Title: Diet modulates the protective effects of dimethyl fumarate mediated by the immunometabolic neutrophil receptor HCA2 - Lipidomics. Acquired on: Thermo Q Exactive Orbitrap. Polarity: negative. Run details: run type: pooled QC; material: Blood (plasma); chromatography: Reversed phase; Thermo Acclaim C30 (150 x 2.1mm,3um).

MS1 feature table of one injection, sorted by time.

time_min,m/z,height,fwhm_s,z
11.42,942.607,8.0e4,16,-
11.42,1835.170,7.4e4,12,-
11.42,1795.138,6.2e4,16,-
11.48,892.608,5.9e5,16,1
11.48,1170.531,5.5e5,16,1
11.48,876.538,4.3e5,16,1
11.48,1112.500,2.9e5,22,1
11.48,1956.123,2.4e5,16,1
11.48,990.573,1.9e5,18,-
11.48,1024.527,1.8e5,16,-
11.48,872.567,1.7e5,32,-
11.48,2024.108,1.6e5,13,1
11.48,940.559,1.3e5,32,-
11.48,815.634,1.3e5,13,-
11.48,1058.562,1.2e5,13,-
11.48,1116.562,1.1e5,16,1
11.48,1184.549,1.1e5,13,-
11.48,1096.529,1.1e5,38,-
11.48,902.594,6.8e4,16,-
11.48,1913.130,6.2e4,19,-
11.53,1238.516,3.2e5,16,1
11.53,1306.504,1.9e5,13,-
11.53,1180.484,1.6e5,19,1
11.53,1051.546,1.1e5,50,-
11.53,1248.474,1.0e5,13,-
11.58,762.567,4.0e5,19,1
11.58,792.580,3.2e5,15,1
11.58,879.662,3.0e5,15,-
11.58,789.616,2.5e5,19,-
11.58,908.598,1.6e5,12,-
11.58,780.592,1.4e5,19,-
11.58,1664.113,1.4e5,12,-
11.58,936.595,9.0e4,12,-
11.58,702.545,8.5e4,12,-
11.63,946.502,4.1e5,12,-
11.63,814.599,3.3e5,19,1
11.63,1528.133,2.7e5,12,1
11.63,1870.166,2.4e5,13,1
11.63,1938.154,1.4e5,19,1
11.63,1288.534,1.2e5,28,-
11.68,1666.202,6.2e5,16,1
11.68,788.582,5.1e5,16,1
11.68,894.623,4.8e5,16,1
11.68,1734.190,4.7e5,13,1
11.68,1152.560,4.2e5,22,1
11.68,1578.147,3.6e5,13,-
11.68,1802.178,3.4e5,13,1
11.68,1554.147,3.2e5,16,-
11.68,1852.192,3.0e5,13,1
11.68,1220.546,2.4e5,25,1
11.68,880.537,2.3e5,13,-
11.68,1026.537,2.2e5,23,1
11.68,1622.133,1.9e5,13,1
11.68,890.586,1.8e5,16,-
11.68,1920.179,1.6e5,13,1
11.68,788.546,1.4e5,13,-
11.68,1006.553,1.3e5,19,-
11.68,1162.515,1.2e5,22,1
11.68,1030.598,1.0e5,22,-
11.68,1989.169,1.0e5,16,1
11.73,1642.201,5.1e5,19,1
11.73,758.572,4.7e5,22,1
11.73,1784.206,4.5e5,13,1
11.73,1896.178,4.3e5,16,1
11.73,1472.884,3.7e5,16,1
11.73,1710.188,3.2e5,19,1
11.73,886.581,3.1e5,22,1
11.73,870.580,2.9e5,19,1
11.73,1778.176,2.7e5,22,1
11.73,1094.525,2.1e5,19,1
11.73,962.611,1.9e5,16,1
11.73,897.599,1.9e5,19,-
11.73,1964.165,1.9e5,19,1
11.73,1846.166,1.8e5,22,1
11.73,1630.204,1.6e5,16,1
11.73,800.564,1.5e5,14,-
11.73,2503.810,1.3e5,13,-
11.73,2707.760,1.3e5,16,-
11.73,1914.153,1.2e5,22,1
11.73,2639.781,1.2e5,13,1
11.73,2615.780,1.2e5,13,1
11.73,2777.761,1.2e5,14,-
11.73,1074.539,1.1e5,22,-
11.73,965.585,1.0e5,13,-
11.73,1751.179,9.6e4,13,-
11.73,2683.758,9.4e4,14,-
11.73,1838.141,9.4e4,35,-
11.73,728.562,9.2e4,13,-
11.73,1078.558,9.0e4,25,-
11.73,1726.179,8.7e4,14,-
11.73,1906.125,8.7e4,26,-
11.73,932.605,8.7e4,19,-
11.73,1010.573,8.6e4,22,-
11.73,1098.587,8.5e4,19,-
11.73,1862.145,8.4e4,34,1
11.73,939.571,8.1e4,19,-
11.73,849.586,7.5e4,38,-
11.73,1882.119,7.2e4,35,-
11.73,1982.140,6.8e4,29,1
11.73,2077.147,6.4e4,28,-
11.80,842.534,5.9e5,13,1
11.80,1804.188,5.5e5,19,1
11.80,846.580,3.4e5,25,-
11.80,1872.176,3.4e5,19,1
11.80,1002.539,3.4e5,22,1
11.80,1586.151,2.6e5,14,1
11.80,914.567,2.6e5,23,-
11.80,871.626,2.5e5,29,1
11.80,873.602,2.4e5,19,-
11.80,938.612,2.4e5,28,1
11.80,1070.528,2.2e5,29,1
11.80,1940.163,2.1e5,22,1
11.80,900.635,1.8e5,16,1
11.80,2032.151,1.4e5,19,1
11.80,2548.796,1.4e5,14,-
11.80,2008.151,1.3e5,22,1
11.80,1698.193,1.1e5,14,1
11.80,941.587,1.1e5,22,-
11.80,986.568,9.8e4,16,-
11.80,1022.555,9.1e4,33,-
11.80,2101.138,8.4e4,22,-
11.80,2843.729,8.3e4,13,-
11.80,1054.557,7.7e4,25,-
11.80,1819.169,7.6e4,13,-
11.80,1930.131,7.4e4,19,1
11.80,1713.195,6.9e4,16,-
11.80,1950.111,6.7e4,28,-
11.80,1795.170,6.3e4,16,1
11.80,405.190,5.9e4,47,-
11.85,841.647,3.6e5,13,1
11.85,910.520,2.4e5,13,1
11.85,1138.515,1.8e5,26,1
11.85,978.507,1.8e5,9,1
11.85,954.569,1.5e5,25,1
11.85,1006.600,1.3e5,32,-
11.85,916.568,9.7e4,22,-
11.85,852.539,9.7e4,12,-
11.85,1198.553,9.1e4,17,-
11.85,1008.553,8.0e4,19,-
11.85,1076.541,7.5e4,22,-
11.85,1122.545,6.4e4,19,-
11.90,878.554,2.0e5,12,1
11.90,982.555,1.8e5,31,1
11.90,1050.543,1.4e5,33,-
11.90,1265.537,1.4e5,27,-
11.90,906.586,1.2e5,14,-
11.90,835.608,9.4e4,17,-
11.90,1009.577,9.4e4,28,-
11.90,1577.195,7.8e4,14,-
11.90,1145.552,7.8e4,27,1
11.90,853.582,7.7e4,14,-
11.90,1075.594,7.6e4,18,-
11.90,1052.547,7.4e4,42,-
11.90,974.574,6.7e4,16,-
11.95,704.562,3.5e5,21,1
11.95,850.645,1.3e5,13,1
11.95,1206.503,1.1e5,30,1
11.95,1602.206,1.1e5,16,1
11.95,1118.530,1.0e5,35,1
11.95,946.544,8.9e4,12,-
11.95,900.552,8.8e4,13,-
11.95,909.640,8.7e4,19,-
11.95,1274.489,7.6e4,25,1
11.95,686.576,6.3e4,10,-
11.95,968.545,5.7e4,16,-
11.95,428.070,5.7e4,18,-
11.95,1014.532,5.3e4,13,-
11.95,1781.166,5.0e4,15,-
11.95,1740.195,4.7e4,15,-
11.95,1082.520,4.3e4,15,-
12.00,1342.474,5.9e4,19,-
12.00,833.570,5.7e4,13,-
12.00,894.550,5.1e4,15,-
12.00,1672.203,4.7e4,12,-
12.00,1044.508,4.7e4,18,-
12.00,804.638,4.3e4,10,-
12.05,730.578,6.2e5,22,1
12.05,1466.877,4.6e5,15,1
12.05,1196.548,3.5e5,32,1
12.05,752.563,3.0e5,13,1
12.05,1004.587,2.6e5,16,1
12.05,815.633,1.0e5,13,-
12.05,1534.865,6.3e4,12,-
12.05,1415.866,6.1e4,9,-
12.05,1171.536,6.0e4,24,-
12.05,1680.224,6.0e4,10,1
12.05,1213.539,5.6e4,21,1
12.05,1808.177,4.5e4,13,-
12.05,1817.198,4.0e4,10,-
12.08,936.599,4.2e5,16,1
12.08,1264.533,2.4e5,31,-
12.08,926.573,2.4e5,18,1
12.08,808.587,2.1e5,16,1
12.08,1072.576,1.8e5,16,1
12.08,859.589,1.4e5,18,1
12.08,1062.546,1.3e5,21,1
12.08,1333.524,1.1e5,22,-
12.08,1140.565,9.7e4,13,1
12.08,1186.518,7.6e4,22,1
12.08,1468.499,6.8e4,21,-
12.08,674.515,6.5e4,13,-
12.08,786.614,6.2e4,13,1
12.08,740.609,6.0e4,13,1
12.08,1266.521,5.7e4,10,-
12.08,1278.552,5.6e4,21,1
12.08,1254.505,5.5e4,22,-
12.08,1058.560,5.1e4,21,-
12.08,1008.539,5.1e4,15,-
12.08,1281.526,5.0e4,18,-
12.08,1536.489,4.7e4,13,-
12.08,780.565,4.3e4,16,-
12.08,1276.542,3.9e4,10,-
12.08,1346.545,3.7e4,16,-
12.12,1208.553,6.8e4,15,1
12.12,521.496,5.6e4,11,-
12.12,1199.526,4.3e4,15,1
12.12,1322.490,3.8e4,21,-
12.12,316.948,3.6e4,14,-
12.15,860.546,1.9e5,14,1
12.15,994.559,1.6e5,15,1
12.15,928.535,1.1e5,11,1
12.15,1400.510,1.0e5,24,1
12.15,772.634,8.0e4,11,-
12.15,1238.520,7.8e4,24,1
12.15,996.521,6.8e4,8,1
12.15,901.587,6.4e4,11,-
12.15,818.633,6.0e4,16,-
12.15,905.681,4.9e4,12,-
12.15,1064.508,4.8e4,8,1
12.15,940.551,4.8e4,21,-
12.15,1414.530,3.6e4,13,-
12.17,700.532,5.5e5,16,1
12.17,957.574,2.7e5,14,1
12.17,1025.564,1.3e5,14,1
12.17,768.521,1.3e5,16,-
12.17,836.546,1.3e5,11,1
12.17,1093.552,1.1e5,14,1
12.17,588.900,9.5e4,18,-
12.17,520.912,9.1e4,18,-
12.17,1161.538,7.3e4,11,-
12.17,656.888,7.1e4,18,-
12.17,1229.524,6.1e4,11,-
12.17,1306.507,5.3e4,24,1
12.17,952.590,5.0e4,11,-
12.17,452.924,4.3e4,15,-
12.17,730.544,4.3e4,14,-
12.17,904.495,4.1e4,9,-
12.21,980.527,2.6e5,12,1
12.21,1116.502,9.3e4,12,-
12.21,1184.489,7.3e4,9,-
12.21,904.535,5.4e4,11,-
12.21,602.916,3.8e4,15,-
12.25,844.552,5.9e5,12,1
12.25,912.540,3.5e5,12,1
12.25,1048.515,1.8e5,12,1
12.25,394.892,5.4e4,21,-
12.25,834.525,4.0e4,9,-
12.30,738.512,2.2e5,13,1
12.30,956.679,1.7e5,13,1
12.30,854.557,9.9e4,11,-
12.30,902.560,8.4e4,17,-
12.30,756.594,5.9e4,17,-
12.35,834.570,5.0e5,17,1
12.35,866.631,3.2e5,20,1
12.35,1048.574,3.0e5,21,1
12.35,726.547,2.6e5,15,1
12.35,814.600,2.6e5,18,1
12.35,976.591,2.3e5,21,1
12.35,1116.560,2.0e5,21,1
12.35,875.589,1.8e5,15,-
12.35,1044.577,1.3e5,21,1
12.35,1184.549,9.5e4,26,1
12.35,1090.482,9.1e4,15,-
12.35,1252.536,6.7e4,23,-
12.35,1112.564,6.2e4,23,-
12.35,1752.844,6.0e4,12,1
12.39,1549.381,4.5e5,12,1
12.39,886.522,4.4e5,15,1
12.39,980.585,4.3e5,21,1
12.39,293.176,3.7e5,29,1
12.39,822.604,3.6e5,18,1
12.39,1514.884,3.4e5,9,2
12.39,908.603,3.4e5,18,1
12.39,1018.602,3.2e5,23,1
12.39,954.510,3.1e5,18,1
12.39,780.594,2.8e5,15,1
12.39,1583.374,2.7e5,12,2
12.39,1684.855,2.5e5,18,1
12.39,896.476,2.4e5,12,-
12.39,764.527,2.4e5,12,-
12.39,982.693,2.2e5,12,1
12.39,1522.902,2.0e5,15,1
12.39,2280.492,1.7e5,15,1
12.39,1086.590,1.5e5,23,1
12.39,1562.896,1.4e5,15,1
12.39,1022.499,1.4e5,15,1
12.39,824.665,1.3e5,12,-
12.39,2319.509,1.3e5,12,-
12.39,870.551,1.2e5,18,1
12.39,1534.806,1.1e5,15,-
12.39,315.042,1.1e5,37,-
12.39,2350.479,1.0e5,12,-
12.39,370.225,9.9e4,12,-
12.39,2277.502,9.7e4,12,-
12.39,339.200,9.0e4,35,-
12.39,1154.579,8.8e4,23,1
12.39,1651.867,8.8e4,12,-
12.39,835.526,8.7e4,12,-
12.39,311.169,8.4e4,31,-
12.39,932.916,7.5e4,18,2
12.39,898.923,6.8e4,15,-
12.39,896.640,6.8e4,15,-
12.39,2418.458,6.3e4,12,-
12.39,311.202,6.1e4,22,-
12.39,1630.884,5.4e4,15,-
12.39,1126.516,5.2e4,15,-
12.39,990.534,5.2e4,18,-
12.39,1588.168,5.0e4,9,-
12.39,1997.160,4.7e4,20,-
12.39,938.536,4.7e4,18,-
12.45,2292.491,3.9e5,15,1
12.45,2360.479,2.1e5,15,1
12.45,1168.750,1.9e5,12,2
12.45,1656.225,1.7e5,12,1
12.45,780.557,1.6e5,12,1
12.45,1694.236,1.4e5,12,1
12.45,1887.194,1.3e5,12,1
12.45,1562.152,1.2e5,12,1
12.45,1724.207,1.2e5,15,1
12.45,1237.240,1.0e5,12,-
12.45,2428.461,1.0e5,12,1
12.45,378.154,1.0e5,32,-
12.45,1792.194,1.0e5,15,1
12.45,856.679,9.1e4,15,-
12.45,1762.219,8.9e4,12,1
12.45,2023.168,8.5e4,12,1
12.45,2497.444,7.8e4,15,-
12.45,1096.543,4.6e4,18,-
12.51,1668.217,3.6e5,12,1
12.51,1464.896,3.3e5,15,1
12.51,1736.206,2.9e5,12,1
12.51,915.604,2.7e5,17,1
12.51,1804.190,2.2e5,15,1
12.51,846.580,2.0e5,17,1
12.51,1002.540,2.0e5,20,1
12.51,1070.528,1.9e5,20,1
12.51,1138.516,1.8e5,17,-
12.51,873.600,1.7e5,17,1
12.51,1872.177,1.5e5,15,1
12.51,914.567,1.5e5,17,-
12.51,938.613,1.4e5,20,-
12.51,1050.542,1.2e5,17,-
12.51,1006.600,1.2e5,20,-
12.51,1074.590,1.1e5,22,-
12.51,1271.237,1.0e5,12,-
12.51,1940.164,9.9e4,20,1
12.51,1009.576,8.3e4,17,-
12.51,941.589,7.9e4,15,-
12.51,2008.156,7.8e4,12,-
12.51,1077.563,7.7e4,17,-
12.51,900.637,7.5e4,17,-
12.51,1860.176,6.8e4,12,-
12.51,1930.168,6.4e4,14,-
12.51,1052.547,6.2e4,20,-
12.51,877.586,5.8e4,29,-
12.51,1222.565,5.8e4,42,-
12.51,1862.185,5.5e4,11,-
12.51,1140.524,5.4e4,14,-
12.51,1122.545,5.4e4,17,-
12.51,609.343,4.1e4,26,-
12.55,1128.560,5.9e5,17,1
12.55,1196.548,3.8e5,17,1
12.55,1264.533,2.4e5,14,1
12.55,1332.524,1.7e5,11,-
12.55,982.554,1.2e5,14,-
12.55,1206.503,9.6e4,17,-
12.55,725.560,9.4e4,10,-
12.55,1142.577,8.7e4,22,-
12.55,2010.151,6.1e4,14,-
12.60,892.646,2.5e5,20,1
12.60,1033.610,1.8e5,13,1
12.60,810.605,1.7e5,35,1
12.60,702.547,1.5e5,26,1
12.60,1101.596,1.2e5,13,-
12.64,769.625,5.9e5,17,1
12.64,897.634,5.5e5,17,1
12.64,965.621,3.1e5,17,1
12.64,1277.811,3.1e5,14,1
12.64,906.625,2.2e5,17,1
12.64,501.433,1.9e5,10,-
12.64,2266.475,1.2e5,10,1
12.64,1496.884,1.1e5,10,1
12.64,879.605,9.2e4,17,-
12.64,1632.958,8.2e4,14,-
12.64,1169.584,6.8e4,10,-
12.64,2336.462,5.9e4,17,-
12.64,2471.435,5.0e4,20,-
12.68,610.543,5.5e5,11,1
12.68,564.537,3.3e5,11,-
12.68,1455.379,3.1e5,11,-
